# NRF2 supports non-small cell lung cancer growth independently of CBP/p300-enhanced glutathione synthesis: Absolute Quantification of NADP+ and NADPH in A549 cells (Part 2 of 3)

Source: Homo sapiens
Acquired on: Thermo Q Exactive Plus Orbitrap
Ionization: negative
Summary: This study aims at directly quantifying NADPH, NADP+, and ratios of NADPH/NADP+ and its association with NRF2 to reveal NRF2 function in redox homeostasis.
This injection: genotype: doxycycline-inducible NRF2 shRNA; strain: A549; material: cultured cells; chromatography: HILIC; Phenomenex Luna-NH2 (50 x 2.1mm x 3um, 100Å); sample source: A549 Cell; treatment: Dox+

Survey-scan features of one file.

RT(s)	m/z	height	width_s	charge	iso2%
26	369.240	2.1e5	3	-	-
26	247.170	2.0e5	2	-	-
26	168.103	1.7e5	3	-	-
26	221.155	1.2e5	3	-	-
26	581.368	1.2e5	5	-	-
26	407.281	1.1e6	3	1	-
26	433.297	1.1e6	3	-	-
26	389.266	1.1e6	4	-	-
26	449.291	8.3e5	4	-	-
26	485.313	8.3e5	3	-	-
26	559.397	6.7e5	2	-	-
26	650.981	6.7e5	3	-	-
26	468.287	6.4e5	2	1	-
26	527.324	5.6e5	4	-	-
26	323.234	5.5e5	4	-	-
26	388.271	5.3e5	3	-	-
26	498.316	4.7e5	3	-	-
26	467.302	4.6e5	2	-	-
26	461.292	4.4e5	4	-	-
26	553.339	4.3e5	4	-	-
26	513.308	4.2e5	2	-	-
26	430.293	3.9e5	4	-	-
26	480.287	3.4e5	2	-	-
26	494.302	3.3e5	4	-	-
26	463.307	3.2e5	4	-	-
26	416.277	3.1e5	4	-	-
26	525.308	3.0e5	4	-	-
26	572.393	2.9e5	2	-	-
26	483.298	2.6e5	3	-	-
26	427.293	2.6e5	3	-	-
26	61.228	2.5e5	2	-	-
26	256.167	2.4e5	5	-	-
26	447.036	2.3e5	4	-	-
26	454.271	2.3e5	2	-	-
26	406.248	2.3e5	2	-	-
26	387.251	2.3e5	4	-	-
26	540.327	1.8e5	4	-	-
26	555.352	1.8e5	8	-	-
26	554.961	1.6e5	3	-	-
26	473.289	1.5e5	3	-	-
26	365.223	1.5e5	4	-	-
26	302.162	1.5e5	3	-	-
26	407.233	1.5e5	2	-	-
26	564.977	1.1e5	3	-	-
26	690.972	1.0e5	2	-	-
26	165.041	3.4e5	5	-	-
26	126.997	2.3e5	2	-	-
26	467.005	1.9e5	2	-	-
26	84.991	1.3e5	3	-	-
26	535.329	1.3e5	3	-	-
27	141.010	1.8e6	2	-	-
27	368.977	3.9e5	6	-	-
27	225.062	1.9e5	5	-	-
27	116.973	1.7e5	5	-	-
27	200.129	1.6e5	2	-	-
27	213.124	1.4e5	3	-	-
27	628.965	1.3e5	3	-	-
27	347.212	1.1e5	2	-	-
27	257.151	1.8e6	4	1	-
27	497.313	1.6e6	3	-	-
27	276.992	1.2e6	9	-	-
27	230.140	8.9e5	4	1	-
27	396.972	8.5e5	7	-	-
27	419.282	7.7e5	2	1	-
27	383.256	7.6e5	2	-	-
27	523.328	7.5e5	4	1	-
27	401.266	6.5e5	4	-	-
27	709.023	5.9e5	2	-	-
27	716.044	5.8e5	2	-	-
27	732.984	5.8e5	3	-	-
27	778.994	4.7e5	1	-	-
27	223.006	4.0e5	3	-	-
27	503.006	2.9e5	4	-	-
27	545.974	2.8e5	2	-	-
27	82.003	2.7e5	4	-	-
27	447.275	2.3e5	2	-	-
27	320.997	2.2e5	6	-	-
27	486.316	2.2e5	2	-	-
27	404.266	2.0e5	3	-	-
27	390.269	1.8e5	3	-	-
27	636.965	1.6e5	3	-	-
27	385.002	1.5e5	4	-	-
27	471.296	1.4e5	1	-	-
27	337.236	1.4e5	4	-	-
27	181.014	1.3e5	5	-	-
27	223.040	1.2e5	3	-	-
27	353.089	1.2e5	4	-	-
27	316.985	1.0e5	3	-	-
27	328.985	1.9e6	8	-	-
27	358.995	1.4e6	17	1	-
27	246.981	1.2e6	8	-	-
27	478.975	8.9e5	15	-	-
27	112.986	6.2e5	5	-	-
27	539.324	5.1e5	4	-	-
27	61.228	5.0e5	2	-	-
27	509.313	4.5e5	4	1	-
27	537.344	3.9e5	4	1	-
27	194.989	3.6e5	7	-	-
27	428.277	3.4e5	3	-	-
27	740.004	3.2e5	2	-	-
